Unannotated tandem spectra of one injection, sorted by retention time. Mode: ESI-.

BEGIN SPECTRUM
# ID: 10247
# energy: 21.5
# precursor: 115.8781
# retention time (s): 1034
M/Z | norm. int.
:--- | :---
99.9243 | 1.00
115.8799 | 0.06
END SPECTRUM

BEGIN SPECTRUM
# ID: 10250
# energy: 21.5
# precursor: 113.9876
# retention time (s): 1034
M/Z | norm. int.
:--- | :---
68.9943 | 1.00
69.9976 | 0.92
97.9299 | 0.36
113.9878 | 0.21
57.0331 | 0.04
59.0488 | 0.02
70.0374 | 0.02
END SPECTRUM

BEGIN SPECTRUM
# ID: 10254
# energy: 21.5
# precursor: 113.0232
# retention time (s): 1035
M/Z | norm. int.
:--- | :---
68.9942 | 1.00
59.0487 | 0.01
END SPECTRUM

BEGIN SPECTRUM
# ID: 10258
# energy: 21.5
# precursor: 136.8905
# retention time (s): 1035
M/Z | norm. int.
:--- | :---
136.8906 | 1.00
93.0331 | 0.38
108.0209 | 0.02
78.9668 | 0.02
86.9489 | 0.02
91.0147 | 0.02
END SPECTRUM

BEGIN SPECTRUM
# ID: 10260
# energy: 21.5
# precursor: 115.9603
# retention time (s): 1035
M/Z | norm. int.
:--- | :---
99.9243 | 1.00
END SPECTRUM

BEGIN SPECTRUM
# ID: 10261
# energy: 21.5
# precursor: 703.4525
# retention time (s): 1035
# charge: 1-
M/Z | norm. int.
:--- | :---
163.0325 | 1.00
703.4518 | 0.29
409.1591 | 0.04
208.1273 | 0.01
END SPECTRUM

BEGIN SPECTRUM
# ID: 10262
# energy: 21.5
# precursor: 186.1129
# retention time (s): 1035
M/Z | norm. int.
:--- | :---
186.1127 | 1.00
125.0959 | 0.53
158.8920 | 0.22
142.8974 | 0.15
99.9240 | 0.04
169.0872 | 0.03
152.0054 | 0.03
98.9615 | 0.03
67.0835 | 0.03
95.0755 | 0.03
END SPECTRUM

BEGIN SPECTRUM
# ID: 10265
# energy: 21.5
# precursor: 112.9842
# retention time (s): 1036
M/Z | norm. int.
:--- | :---
68.9942 | 1.00
112.9843 | 0.10
59.0487 | 0.01
END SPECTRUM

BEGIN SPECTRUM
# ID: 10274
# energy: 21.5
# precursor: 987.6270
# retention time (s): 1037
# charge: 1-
M/Z | norm. int.
:--- | :---
112.9842 | 1.00
68.9942 | 0.14
115.9193 | 0.03
158.9739 | 0.02
163.0324 | 0.01
983.9788 | 0.01
415.0266 | 0.01
END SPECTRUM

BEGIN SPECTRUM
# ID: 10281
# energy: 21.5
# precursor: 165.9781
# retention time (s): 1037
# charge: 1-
M/Z | norm. int.
:--- | :---
165.9780 | 1.00
134.0058 | 0.01
57.9745 | 0.01
END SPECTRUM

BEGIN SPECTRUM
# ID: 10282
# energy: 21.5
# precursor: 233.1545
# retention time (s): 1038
M/Z | norm. int.
:--- | :---
233.1541 | 1.00
188.9416 | 0.01
END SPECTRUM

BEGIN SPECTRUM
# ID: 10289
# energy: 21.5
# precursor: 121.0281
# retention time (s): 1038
M/Z | norm. int.
:--- | :---
121.0282 | 1.00
71.0956 | 0.16
88.0970 | 0.04
87.8710 | 0.04
END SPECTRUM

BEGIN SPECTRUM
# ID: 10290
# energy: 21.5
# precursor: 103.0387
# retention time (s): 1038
M/Z | norm. int.
:--- | :---
57.0331 | 1.00
100.9243 | 0.49
59.0487 | 0.28
99.9245 | 0.24
103.0386 | 0.24
END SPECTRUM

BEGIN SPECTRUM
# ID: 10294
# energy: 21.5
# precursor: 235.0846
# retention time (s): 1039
M/Z | norm. int.
:--- | :---
145.0158 | 1.00
146.9586 | 0.81
90.9318 | 0.66
106.9270 | 0.26
102.9321 | 0.22
173.0107 | 0.19
128.9836 | 0.18
235.0831 | 0.16
88.9365 | 0.15
100.1139 | 0.15
END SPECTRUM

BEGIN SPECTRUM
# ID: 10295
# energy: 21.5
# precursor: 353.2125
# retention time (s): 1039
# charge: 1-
M/Z | norm. int.
:--- | :---
353.2123 | 1.00
71.1528 | 0.05
71.1561 | 0.05
71.1482 | 0.04
71.1594 | 0.03
168.2936 | 0.02
60.2106 | 0.02
60.4235 | 0.02
144.2577 | 0.02
219.6593 | 0.02
80.8066 | 0.02
51.0236 | 0.02
95.3383 | 0.02
56.8773 | 0.02
END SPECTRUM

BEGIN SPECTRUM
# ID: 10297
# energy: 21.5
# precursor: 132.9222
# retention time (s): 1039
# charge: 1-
M/Z | norm. int.
:--- | :---
115.9194 | 1.00
132.9222 | 0.21
100.9322 | 0.09
116.9195 | 0.05
116.9270 | 0.01
END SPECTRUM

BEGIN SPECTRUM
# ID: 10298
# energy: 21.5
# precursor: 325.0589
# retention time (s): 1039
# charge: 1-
M/Z | norm. int.
:--- | :---
325.0588 | 1.00
162.0247 | 0.31
163.0325 | 0.15
161.0168 | 0.01
71.0428 | 0.01
END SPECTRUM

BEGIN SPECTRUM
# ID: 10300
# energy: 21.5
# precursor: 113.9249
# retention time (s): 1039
M/Z | norm. int.
:--- | :---
113.9249 | 1.00
69.9976 | 0.35
68.9943 | 0.34
97.9299 | 0.12
59.0488 | 0.01
69.0312 | 0.01
END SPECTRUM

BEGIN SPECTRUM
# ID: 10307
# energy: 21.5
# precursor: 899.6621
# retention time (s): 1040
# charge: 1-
M/Z | norm. int.
:--- | :---
295.2274 | 1.00
89.0228 | 0.12
119.0336 | 0.09
161.0441 | 0.08
298.8790 | 0.08
101.0228 | 0.08
END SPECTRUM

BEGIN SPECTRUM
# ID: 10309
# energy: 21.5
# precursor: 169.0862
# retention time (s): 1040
M/Z | norm. int.
:--- | :---
125.0959 | 1.00
169.0863 | 0.38
125.0598 | 0.10
121.9212 | 0.09
97.0644 | 0.08
127.0158 | 0.07
53.0006 | 0.07
66.8969 | 0.06
END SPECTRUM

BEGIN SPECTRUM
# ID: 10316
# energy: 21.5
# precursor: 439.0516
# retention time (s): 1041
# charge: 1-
M/Z | norm. int.
:--- | :---
325.0589 | 1.00
112.9842 | 0.64
68.9942 | 0.06
58.0042 | 0.03
END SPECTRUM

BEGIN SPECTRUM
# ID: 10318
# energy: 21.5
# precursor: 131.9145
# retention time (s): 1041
M/Z | norm. int.
:--- | :---
115.9194 | 1.00
99.9242 | 0.08
100.9323 | 0.06
END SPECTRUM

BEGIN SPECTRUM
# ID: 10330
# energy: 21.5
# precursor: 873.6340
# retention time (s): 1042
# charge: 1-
M/Z | norm. int.
:--- | :---
163.0325 | 1.00
873.6366 | 0.03
END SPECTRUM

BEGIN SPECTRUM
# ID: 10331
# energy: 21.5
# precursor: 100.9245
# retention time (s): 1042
M/Z | norm. int.
:--- | :---
100.9322 | 1.00
99.9244 | 0.28
100.9246 | 0.25
100.9662 | 0.01
100.9017 | 0.01
END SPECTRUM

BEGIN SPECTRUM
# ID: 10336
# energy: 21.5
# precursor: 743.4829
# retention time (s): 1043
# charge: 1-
M/Z | norm. int.
:--- | :---
163.0325 | 1.00
477.2210 | 0.10
743.4792 | 0.04
END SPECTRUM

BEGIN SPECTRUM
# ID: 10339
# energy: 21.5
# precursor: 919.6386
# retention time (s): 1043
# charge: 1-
M/Z | norm. int.
:--- | :---
163.0326 | 1.00
70.9751 | 0.29
873.6329 | 0.11
881.9706 | 0.08
505.9238 | 0.07
899.5830 | 0.07
743.3823 | 0.06
329.7101 | 0.06
582.6559 | 0.06
582.7448 | 0.06
130.8960 | 0.06
270.2242 | 0.06
244.0505 | 0.05
END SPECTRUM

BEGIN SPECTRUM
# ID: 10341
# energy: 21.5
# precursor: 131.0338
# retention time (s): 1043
M/Z | norm. int.
:--- | :---
113.9249 | 1.00
99.9245 | 0.33
87.0436 | 0.31
131.0337 | 0.12
70.9925 | 0.11
70.9883 | 0.08
85.0645 | 0.08
59.0123 | 0.03
95.0482 | 0.03
END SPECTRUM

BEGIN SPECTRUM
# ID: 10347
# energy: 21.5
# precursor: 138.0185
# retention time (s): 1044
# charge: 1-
M/Z | norm. int.
:--- | :---
138.0184 | 1.00
108.0202 | 0.09
94.0360 | 0.02
END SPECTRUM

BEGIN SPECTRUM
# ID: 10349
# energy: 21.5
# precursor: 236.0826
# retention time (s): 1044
M/Z | norm. int.
:--- | :---
178.0400 | 1.00
176.0245 | 0.94
103.9187 | 0.37
174.0086 | 0.37
91.9297 | 0.20
204.9385 | 0.13
236.0846 | 0.13
145.9294 | 0.11
190.9274 | 0.10
145.8238 | 0.10
170.0406 | 0.07
196.9538 | 0.07
66.8830 | 0.07
61.9516 | 0.07
END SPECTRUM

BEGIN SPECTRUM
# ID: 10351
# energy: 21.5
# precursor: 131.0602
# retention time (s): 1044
M/Z | norm. int.
:--- | :---
131.0603 | 1.00
113.9249 | 0.68
68.9156 | 0.52
99.9245 | 0.14
87.0437 | 0.12
68.9114 | 0.10
85.0645 | 0.03
END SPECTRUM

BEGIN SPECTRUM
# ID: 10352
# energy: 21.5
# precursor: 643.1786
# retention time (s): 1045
M/Z | norm. int.
:--- | :---
158.9745 | 1.00
115.9193 | 0.45
100.9321 | 0.21
241.9994 | 0.04
153.8856 | 0.04
309.8220 | 0.04
163.0327 | 0.04
96.9065 | 0.03
53.0434 | 0.03
END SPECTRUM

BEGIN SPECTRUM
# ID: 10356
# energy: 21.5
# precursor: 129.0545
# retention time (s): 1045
M/Z | norm. int.
:--- | :---
99.9244 | 1.00
70.8849 | 0.62
85.0279 | 0.40
70.8890 | 0.38
129.0547 | 0.26
84.9839 | 0.23
101.0231 | 0.20
88.9656 | 0.16
63.0504 | 0.15
79.0447 | 0.15
END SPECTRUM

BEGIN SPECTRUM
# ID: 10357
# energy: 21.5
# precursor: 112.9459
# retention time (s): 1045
M/Z | norm. int.
:--- | :---
68.9943 | 1.00
59.0487 | 0.02
END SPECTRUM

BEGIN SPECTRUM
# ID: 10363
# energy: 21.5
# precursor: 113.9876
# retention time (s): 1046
M/Z | norm. int.
:--- | :---
68.9943 | 1.00
69.9976 | 0.86
97.9298 | 0.37
113.9875 | 0.17
59.0488 | 0.04
57.0331 | 0.02
52.9816 | 0.02
END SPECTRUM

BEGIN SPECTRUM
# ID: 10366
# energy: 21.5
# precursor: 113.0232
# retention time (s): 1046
M/Z | norm. int.
:--- | :---
68.9942 | 1.00
70.4975 | 0.01
END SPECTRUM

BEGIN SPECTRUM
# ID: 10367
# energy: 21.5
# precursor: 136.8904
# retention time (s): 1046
M/Z | norm. int.
:--- | :---
136.8905 | 1.00
93.0331 | 0.21
69.5742 | 0.15
69.5700 | 0.06
97.2654 | 0.02
92.6339 | 0.02
60.3131 | 0.01
71.1518 | 0.01
END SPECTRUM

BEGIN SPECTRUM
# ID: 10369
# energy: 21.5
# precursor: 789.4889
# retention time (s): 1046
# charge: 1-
M/Z | norm. int.
:--- | :---
163.0326 | 1.00
743.4836 | 0.17
477.2226 | 0.17
158.9156 | 0.03
326.2531 | 0.03
435.9532 | 0.02
139.9337 | 0.02
END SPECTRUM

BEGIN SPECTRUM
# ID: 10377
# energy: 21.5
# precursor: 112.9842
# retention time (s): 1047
M/Z | norm. int.
:--- | :---
68.9942 | 1.00
112.9843 | 0.09
59.0486 | 0.01
71.0064 | 0.01
END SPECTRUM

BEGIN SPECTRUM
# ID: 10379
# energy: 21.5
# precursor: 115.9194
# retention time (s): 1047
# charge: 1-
M/Z | norm. int.
:--- | :---
115.9194 | 1.00
99.9243 | 0.12
END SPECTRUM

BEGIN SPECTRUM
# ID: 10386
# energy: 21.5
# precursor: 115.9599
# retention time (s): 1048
M/Z | norm. int.
:--- | :---
99.9243 | 1.00
END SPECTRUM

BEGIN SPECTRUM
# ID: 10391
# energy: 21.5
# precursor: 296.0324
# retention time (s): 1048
M/Z | norm. int.
:--- | :---
296.0321 | 1.00
241.2392 | 0.03
64.0386 | 0.03
234.9683 | 0.03
52.0472 | 0.03
END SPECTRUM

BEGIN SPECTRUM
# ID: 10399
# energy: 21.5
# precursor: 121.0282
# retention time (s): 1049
M/Z | norm. int.
:--- | :---
121.0281 | 1.00
94.0283 | 0.05
END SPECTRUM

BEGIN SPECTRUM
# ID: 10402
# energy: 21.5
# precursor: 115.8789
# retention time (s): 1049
M/Z | norm. int.
:--- | :---
99.9243 | 1.00
115.8824 | 0.05
END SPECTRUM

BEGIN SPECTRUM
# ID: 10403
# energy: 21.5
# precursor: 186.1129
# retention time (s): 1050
M/Z | norm. int.
:--- | :---
186.1126 | 1.00
125.0959 | 0.59
158.8920 | 0.32
142.8970 | 0.19
71.0943 | 0.09
71.0983 | 0.07
115.9192 | 0.04
59.0125 | 0.04
139.8885 | 0.03
END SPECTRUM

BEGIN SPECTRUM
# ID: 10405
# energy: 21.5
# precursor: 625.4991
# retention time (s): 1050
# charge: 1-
M/Z | norm. int.
:--- | :---
625.4996 | 1.00
69.5857 | 0.22
69.5017 | 0.05
492.6384 | 0.02
112.5163 | 0.02
97.2650 | 0.02
137.6714 | 0.01
419.4015 | 0.01
355.8270 | 0.01
257.4112 | 0.01
63.7636 | 0.01
79.6299 | 0.01
59.5679 | 0.01
79.6500 | 0.01
END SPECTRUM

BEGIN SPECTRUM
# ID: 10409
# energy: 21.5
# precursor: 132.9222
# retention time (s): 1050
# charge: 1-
M/Z | norm. int.
:--- | :---
115.9194 | 1.00
132.9222 | 0.17
100.9322 | 0.09
116.9196 | 0.05
END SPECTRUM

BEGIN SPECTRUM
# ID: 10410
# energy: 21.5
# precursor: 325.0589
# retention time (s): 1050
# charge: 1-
M/Z | norm. int.
:--- | :---
325.0588 | 1.00
162.0247 | 0.30
163.0325 | 0.15
161.0165 | 0.01
71.0404 | 0.01
261.1156 | 0.01
293.0859 | 0.01
END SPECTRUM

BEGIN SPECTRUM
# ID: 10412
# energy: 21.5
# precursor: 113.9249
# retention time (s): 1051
M/Z | norm. int.
:--- | :---
113.9249 | 1.00
68.9942 | 0.35
69.9976 | 0.34
97.9299 | 0.12
70.9732 | 0.04
59.0486 | 0.01
57.0331 | 0.01
56.9136 | 0.01
72.9515 | 0.01
END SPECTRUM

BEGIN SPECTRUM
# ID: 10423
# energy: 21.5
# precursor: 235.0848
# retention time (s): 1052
M/Z | norm. int.
:--- | :---
145.0157 | 1.00
146.9584 | 0.71
90.9320 | 0.66
178.0406 | 0.32
102.9323 | 0.31
202.9390 | 0.26
173.0101 | 0.23
128.9838 | 0.17
176.0237 | 0.16
70.9405 | 0.13
112.9738 | 0.13
END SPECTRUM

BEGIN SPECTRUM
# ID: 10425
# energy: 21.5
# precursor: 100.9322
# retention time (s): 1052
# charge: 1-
M/Z | norm. int.
:--- | :---
100.9322 | 1.00
69.9656 | 0.03
END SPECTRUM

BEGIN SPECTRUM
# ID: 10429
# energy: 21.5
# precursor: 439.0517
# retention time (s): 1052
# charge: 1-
M/Z | norm. int.
:--- | :---
325.0587 | 1.00
112.9843 | 0.74
68.9943 | 0.11
234.8817 | 0.04
270.0060 | 0.03
180.1471 | 0.03
325.0253 | 0.03
END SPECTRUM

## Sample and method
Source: Solanum lycopersicum
Mass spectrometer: Thermo Q Exactive Plus Orbitrap
Method: C30 reversed phase, negative mode
Treatment: control (no waterlogging)
Material: roots
Extract: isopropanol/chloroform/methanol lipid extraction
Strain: Moneymaker
Sample: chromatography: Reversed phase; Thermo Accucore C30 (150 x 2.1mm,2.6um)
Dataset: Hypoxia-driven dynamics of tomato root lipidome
